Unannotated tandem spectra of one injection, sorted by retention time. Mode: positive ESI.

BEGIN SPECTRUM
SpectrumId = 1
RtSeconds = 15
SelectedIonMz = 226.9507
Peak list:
72.079;0.038
95.062;0.053
96.069;0.059
98.095;0.041
100.075;1.000
107.058;0.045
109.073;0.040
114.066;0.047
114.091;0.208
122.059;0.046
123.054;0.120
123.090;0.044
124.063;0.083
136.047;0.315
141.102;0.072
142.088;0.090
168.087;0.038
169.096;0.077
171.148;0.044
212.174;0.038
213.159;0.080
END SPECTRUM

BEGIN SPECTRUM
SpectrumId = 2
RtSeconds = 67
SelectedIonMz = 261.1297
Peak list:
98.975;0.048
131.000;0.375
149.013;0.173
229.044;0.048
261.130;1.000
END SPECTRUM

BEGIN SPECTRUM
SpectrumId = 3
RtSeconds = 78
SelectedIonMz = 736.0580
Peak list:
115.036;0.060
131.000;0.133
149.013;0.038
377.019;0.081
622.029;0.286
623.025;0.032
644.012;1.000
645.013;0.200
646.014;0.062
END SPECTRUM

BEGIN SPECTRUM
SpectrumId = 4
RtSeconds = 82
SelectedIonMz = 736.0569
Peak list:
115.036;0.100
131.000;0.074
377.016;0.060
602.020;0.045
622.031;0.117
623.039;0.033
644.009;1.000
645.016;0.168
END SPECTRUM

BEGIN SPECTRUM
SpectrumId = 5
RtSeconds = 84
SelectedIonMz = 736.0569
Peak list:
115.036;0.169
131.000;0.116
149.012;0.095
175.032;0.033
377.015;0.098
622.028;0.204
623.035;0.045
644.009;1.000
645.013;0.091
646.020;0.039
END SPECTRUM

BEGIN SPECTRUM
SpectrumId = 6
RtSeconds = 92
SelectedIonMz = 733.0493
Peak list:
115.036;0.105
131.001;0.194
377.024;0.041
397.031;0.032
622.032;0.263
623.028;0.047
644.014;1.000
645.011;0.061
END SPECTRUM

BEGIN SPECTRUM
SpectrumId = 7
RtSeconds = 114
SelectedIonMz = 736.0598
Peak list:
115.036;0.055
131.001;0.070
149.014;0.031
377.017;0.024
602.023;0.036
622.028;0.202
623.039;0.040
644.011;1.000
645.012;0.137
END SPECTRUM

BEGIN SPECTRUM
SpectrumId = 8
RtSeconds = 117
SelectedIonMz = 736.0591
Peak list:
115.036;0.064
131.001;0.152
149.013;0.042
377.017;0.080
602.026;0.037
622.032;0.174
623.038;0.029
644.010;1.000
645.009;0.109
646.012;0.035
END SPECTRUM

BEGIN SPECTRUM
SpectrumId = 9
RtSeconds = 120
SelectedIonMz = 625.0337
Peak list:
393.970;0.021
475.991;0.022
477.988;0.035
540.006;0.108
558.016;0.028
622.029;1.000
623.032;0.188
END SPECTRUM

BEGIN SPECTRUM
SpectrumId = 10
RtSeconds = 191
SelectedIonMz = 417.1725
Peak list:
287.146;0.111
417.172;1.000
END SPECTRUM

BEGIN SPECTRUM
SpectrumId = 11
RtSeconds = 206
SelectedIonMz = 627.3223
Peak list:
267.156;0.079
395.979;0.047
477.996;0.052
479.997;0.066
492.143;0.050
542.006;0.115
624.031;1.000
625.036;0.194
627.319;0.457
END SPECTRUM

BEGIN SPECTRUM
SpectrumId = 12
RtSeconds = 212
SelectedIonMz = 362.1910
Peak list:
227.053;0.448
245.075;0.196
362.191;1.000
END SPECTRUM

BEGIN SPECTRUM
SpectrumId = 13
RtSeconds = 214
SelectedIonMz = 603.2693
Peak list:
209.050;0.037
227.058;0.547
228.064;0.069
245.069;0.489
246.074;0.047
263.081;0.256
415.163;1.000
416.168;0.198
417.167;0.049
433.177;0.022
END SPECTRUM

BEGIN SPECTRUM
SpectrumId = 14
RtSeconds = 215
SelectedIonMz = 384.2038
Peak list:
189.043;0.040
381.701;0.040
384.204;1.000
END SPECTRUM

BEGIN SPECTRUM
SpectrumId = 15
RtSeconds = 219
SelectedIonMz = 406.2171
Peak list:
133.087;0.053
174.073;0.033
231.092;0.035
233.071;0.036
403.707;0.045
404.208;0.044
406.215;1.000
END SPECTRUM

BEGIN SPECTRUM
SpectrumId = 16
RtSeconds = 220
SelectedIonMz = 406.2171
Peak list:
149.057;0.161
403.710;0.101
404.241;0.102
406.215;1.000
END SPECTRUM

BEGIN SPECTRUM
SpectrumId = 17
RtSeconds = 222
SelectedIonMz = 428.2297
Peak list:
89.059;0.043
133.088;0.024
140.080;0.018
163.041;0.018
196.086;0.033
233.071;0.020
425.224;0.041
425.724;0.031
426.227;0.020
428.229;1.000
END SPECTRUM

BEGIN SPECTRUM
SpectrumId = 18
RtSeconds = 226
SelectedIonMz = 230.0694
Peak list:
77.038;0.094
100.990;0.048
105.033;0.853
106.036;0.062
117.000;0.070
145.017;0.078
147.983;0.146
149.059;0.354
150.062;0.028
160.990;1.000
161.993;0.072
164.982;0.040
165.993;0.100
179.001;0.572
180.003;0.040
184.004;0.038
197.011;0.281
215.022;0.067
END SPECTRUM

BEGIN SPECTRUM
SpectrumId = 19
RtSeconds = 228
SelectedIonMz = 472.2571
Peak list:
89.059;0.040
130.996;0.022
177.111;0.031
181.049;0.029
261.106;0.037
303.111;0.022
469.262;0.038
469.750;0.027
470.262;0.032
472.257;1.000
END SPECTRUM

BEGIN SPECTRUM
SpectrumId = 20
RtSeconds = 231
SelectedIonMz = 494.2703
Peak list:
149.058;0.027
491.260;0.047
494.270;1.000
END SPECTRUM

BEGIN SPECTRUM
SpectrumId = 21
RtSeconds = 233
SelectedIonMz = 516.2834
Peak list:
133.084;0.012
177.108;0.014
333.061;0.041
513.268;0.017
513.772;0.022
516.282;1.000
END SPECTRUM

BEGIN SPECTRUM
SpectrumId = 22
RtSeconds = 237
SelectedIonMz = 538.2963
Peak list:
89.057;0.045
133.083;0.038
233.075;0.031
538.296;1.000
END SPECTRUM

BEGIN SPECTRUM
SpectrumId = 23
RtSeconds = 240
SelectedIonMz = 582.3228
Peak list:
89.059;0.010
133.087;0.010
144.076;0.011
221.095;0.005
272.131;0.006
443.909;0.006
579.298;0.010
579.807;0.016
580.311;0.006
582.322;1.000
END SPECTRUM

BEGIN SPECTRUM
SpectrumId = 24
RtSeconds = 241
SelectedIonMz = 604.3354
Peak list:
89.061;0.010
122.063;0.007
133.083;0.013
144.076;0.012
166.089;0.013
177.112;0.014
337.104;0.010
601.333;0.010
602.323;0.007
604.336;1.000
END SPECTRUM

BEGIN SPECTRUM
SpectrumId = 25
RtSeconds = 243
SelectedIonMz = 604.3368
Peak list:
89.059;0.100
133.086;0.198
175.099;0.038
177.109;0.051
602.328;0.033
604.335;1.000
END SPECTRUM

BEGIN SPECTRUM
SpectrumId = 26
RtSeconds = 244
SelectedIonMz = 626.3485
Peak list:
393.966;0.026
413.976;0.026
415.976;0.020
476.996;0.026
477.988;0.025
478.993;0.039
540.007;0.026
541.005;0.116
542.014;0.041
559.022;0.026
622.030;0.040
623.031;1.000
624.033;0.313
626.346;0.355
END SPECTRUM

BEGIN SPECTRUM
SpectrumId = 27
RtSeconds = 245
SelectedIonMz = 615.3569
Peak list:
133.083;0.885
177.115;1.000
337.107;0.746
613.347;0.844
END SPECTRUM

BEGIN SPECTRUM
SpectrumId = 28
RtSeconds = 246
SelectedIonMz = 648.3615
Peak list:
89.061;0.029
144.074;0.035
233.071;0.046
337.105;0.339
338.110;0.069
645.007;0.031
648.361;1.000
END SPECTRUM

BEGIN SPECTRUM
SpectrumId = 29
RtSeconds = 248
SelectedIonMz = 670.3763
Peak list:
133.085;0.054
622.036;0.093
670.376;1.000
END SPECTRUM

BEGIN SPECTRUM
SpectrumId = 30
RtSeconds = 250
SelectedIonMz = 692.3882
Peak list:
120.080;0.051
159.091;0.063
622.026;0.072
692.389;1.000
END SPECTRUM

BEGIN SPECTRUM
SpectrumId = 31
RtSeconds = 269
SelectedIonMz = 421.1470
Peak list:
131.002;0.250
149.016;0.038
419.205;0.040
419.241;0.101
421.147;1.000
END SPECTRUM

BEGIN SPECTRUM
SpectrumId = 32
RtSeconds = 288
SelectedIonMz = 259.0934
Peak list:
98.972;0.106
112.990;0.111
131.001;1.000
149.011;0.243
150.012;0.056
166.977;0.058
168.970;0.047
227.061;0.058
259.096;0.080
END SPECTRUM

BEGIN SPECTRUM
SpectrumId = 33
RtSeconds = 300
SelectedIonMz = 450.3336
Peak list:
95.061;0.231
130.999;0.052
136.088;0.129
141.126;0.103
154.065;0.056
154.096;0.346
309.256;0.053
333.093;0.174
391.294;0.184
432.325;0.083
447.234;0.050
447.280;0.049
450.331;1.000
END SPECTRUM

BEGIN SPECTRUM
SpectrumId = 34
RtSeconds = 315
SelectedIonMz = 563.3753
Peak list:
79.052;0.019
561.334;0.063
563.376;1.000
END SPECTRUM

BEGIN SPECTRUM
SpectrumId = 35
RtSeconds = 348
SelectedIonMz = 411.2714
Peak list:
119.083;0.054
409.219;0.045
411.271;1.000
END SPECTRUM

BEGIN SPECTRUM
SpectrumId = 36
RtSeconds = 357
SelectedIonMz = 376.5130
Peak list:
105.033;0.354
149.059;1.000
150.063;0.106
160.992;0.078
334.094;0.068
337.102;0.056
END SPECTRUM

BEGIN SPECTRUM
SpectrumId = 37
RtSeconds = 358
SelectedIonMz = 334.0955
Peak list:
77.038;0.037
105.033;0.719
106.036;0.056
149.059;1.000
150.062;0.104
160.990;0.466
161.994;0.031
179.001;0.279
180.003;0.024
197.012;0.145
215.022;0.044
249.043;0.058
267.054;0.047
END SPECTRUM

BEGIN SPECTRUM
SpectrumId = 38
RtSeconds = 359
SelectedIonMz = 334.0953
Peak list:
77.038;0.032
105.033;0.793
106.036;0.063
149.059;1.000
150.062;0.106
160.990;0.503
161.993;0.037
179.001;0.320
180.004;0.024
197.011;0.155
215.022;0.042
249.042;0.068
267.053;0.056
END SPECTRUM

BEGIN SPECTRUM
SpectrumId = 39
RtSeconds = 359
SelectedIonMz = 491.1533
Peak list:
105.033;0.633
106.036;0.052
149.059;0.955
150.062;0.092
160.990;0.202
179.001;0.146
197.012;0.073
215.022;0.031
249.043;0.111
267.054;0.110
273.077;0.036
285.063;0.033
327.053;0.043
334.095;1.000
335.098;0.123
336.093;0.025
345.063;0.040
353.070;0.038
371.080;0.264
372.084;0.051
389.090;0.050
475.106;0.608
476.110;0.174
477.109;0.035
END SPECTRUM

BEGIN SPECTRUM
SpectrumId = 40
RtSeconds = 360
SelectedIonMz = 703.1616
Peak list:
149.059;0.071
160.991;0.095
179.001;0.049
197.012;0.031
249.041;0.086
267.052;0.080
285.062;0.040
334.095;0.021
337.112;0.044
338.105;0.026
371.080;0.049
373.081;0.035
381.128;0.022
389.046;0.964
389.223;0.025
390.050;0.135
391.043;0.390
392.044;0.068
407.057;1.000
408.061;0.163
409.055;0.322
410.060;0.055
END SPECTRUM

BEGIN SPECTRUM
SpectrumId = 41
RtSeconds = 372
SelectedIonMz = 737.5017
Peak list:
644.008;0.111
735.418;0.030
737.503;1.000
END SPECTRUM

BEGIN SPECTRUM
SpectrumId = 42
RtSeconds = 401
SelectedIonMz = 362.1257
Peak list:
77.037;0.027
105.032;1.000
106.036;0.102
160.990;0.320
161.993;0.029
163.074;0.553
164.076;0.054
179.000;0.162
197.011;0.114
215.023;0.040
243.098;0.180
341.070;0.024
END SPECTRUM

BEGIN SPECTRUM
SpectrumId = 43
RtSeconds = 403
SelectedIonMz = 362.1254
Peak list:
105.032;1.000
106.035;0.056
160.990;0.262
161.994;0.030
163.074;0.482
164.078;0.055
179.000;0.181
197.010;0.104
215.021;0.031
243.097;0.134
END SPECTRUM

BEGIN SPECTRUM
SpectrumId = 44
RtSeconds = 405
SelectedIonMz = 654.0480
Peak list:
85.099;0.009
89.057;0.021
102.067;0.012
121.063;0.018
124.079;0.014
133.084;0.042
144.076;0.030
146.091;0.014
147.080;0.015
165.087;0.010
166.092;0.013
177.109;0.035
232.127;0.010
247.203;0.021
315.181;0.010
335.162;0.013
365.135;0.032
375.199;0.009
407.202;0.016
451.228;0.018
495.260;0.012
507.281;0.009
624.692;0.009
625.347;0.013
651.390;0.011
652.044;0.075
652.374;0.078
654.045;1.000
END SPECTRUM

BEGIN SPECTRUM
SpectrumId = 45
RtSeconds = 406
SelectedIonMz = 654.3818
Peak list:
89.058;0.023
102.065;0.010
121.062;0.008
133.084;0.048
144.075;0.019
146.092;0.014
147.078;0.010
163.072;0.008
165.090;0.009
166.088;0.006
177.110;0.017
188.104;0.009
247.202;0.025
291.230;0.010
363.177;0.007
365.135;0.012
395.205;0.007
407.204;0.020
451.227;0.016
495.260;0.009
551.308;0.015
617.355;0.011
625.349;0.010
639.701;0.007
652.039;0.077
652.372;0.074
652.710;0.037
654.379;1.000
END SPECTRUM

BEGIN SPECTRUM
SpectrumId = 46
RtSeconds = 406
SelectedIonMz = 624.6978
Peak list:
393.969;0.022
475.992;0.021
477.985;0.040
540.003;0.099
558.012;0.036
622.024;1.000
622.689;0.027
623.027;0.196
624.694;0.359
END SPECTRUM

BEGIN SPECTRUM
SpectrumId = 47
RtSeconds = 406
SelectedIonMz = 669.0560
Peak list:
89.057;0.019
133.084;0.051
144.075;0.017
177.110;0.016
189.043;0.012
247.205;0.022
291.228;0.018
365.131;0.025
371.160;0.088
372.165;0.027
407.197;0.028
451.227;0.019
551.314;0.019
566.327;0.022
624.693;0.048
625.026;0.024
625.361;0.020
625.694;0.016
630.350;0.017
639.378;0.020
645.017;0.015
654.045;0.014
666.414;0.025
666.720;0.052
666.913;0.019
667.045;0.044
667.396;0.020
669.056;1.000
END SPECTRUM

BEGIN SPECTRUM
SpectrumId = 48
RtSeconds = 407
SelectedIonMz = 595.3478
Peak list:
89.059;0.017
102.067;0.007
121.063;0.020
124.079;0.008
133.084;0.027
144.076;0.009
166.089;0.006
177.111;0.020
247.203;0.017
271.150;0.005
291.230;0.008
363.177;0.006
407.202;0.016
451.228;0.015
452.228;0.005
495.252;0.011
551.315;0.009
592.408;0.005
593.339;0.080
593.673;0.065
595.345;1.000
END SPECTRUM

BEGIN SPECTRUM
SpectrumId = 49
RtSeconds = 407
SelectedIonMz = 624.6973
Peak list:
393.970;0.023
475.990;0.025
477.987;0.041
540.003;0.117
558.016;0.037
622.026;1.000
623.029;0.198
624.696;0.283
END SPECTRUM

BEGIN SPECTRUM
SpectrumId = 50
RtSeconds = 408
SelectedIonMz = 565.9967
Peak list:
89.059;0.028
102.066;0.008
121.063;0.023
124.080;0.011
133.084;0.042
144.076;0.015
147.079;0.008
166.090;0.011
177.110;0.027
233.068;0.010
247.204;0.021
271.150;0.010
363.175;0.008
375.197;0.007
407.203;0.016
419.223;0.008
451.226;0.016
452.234;0.008
463.250;0.008
495.253;0.014
537.289;0.008
563.401;0.007
563.987;0.092
564.323;0.108
565.994;1.000
END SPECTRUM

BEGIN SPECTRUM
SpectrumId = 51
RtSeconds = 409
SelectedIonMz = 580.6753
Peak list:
89.060;0.017
102.069;0.009
121.064;0.014
133.085;0.025
144.077;0.010
147.080;0.013
166.091;0.011
177.114;0.019
188.105;0.008
247.207;0.016
271.151;0.008
277.096;0.008
363.179;0.009
407.203;0.016
451.233;0.016
495.256;0.012
536.647;0.013
536.980;0.022
537.308;0.008
551.312;0.011
573.321;0.010
578.364;0.063
578.670;0.090
578.867;0.048
579.004;0.070
580.673;1.000
END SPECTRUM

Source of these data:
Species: Homo sapiens
Instrument: maXis
Study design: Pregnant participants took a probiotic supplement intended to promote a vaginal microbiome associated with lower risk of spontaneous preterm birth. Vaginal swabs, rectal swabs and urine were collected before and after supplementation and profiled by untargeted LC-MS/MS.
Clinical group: pregnant
Method: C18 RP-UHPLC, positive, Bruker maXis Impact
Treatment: before probiotic supplement
Material: vaginal swab
Data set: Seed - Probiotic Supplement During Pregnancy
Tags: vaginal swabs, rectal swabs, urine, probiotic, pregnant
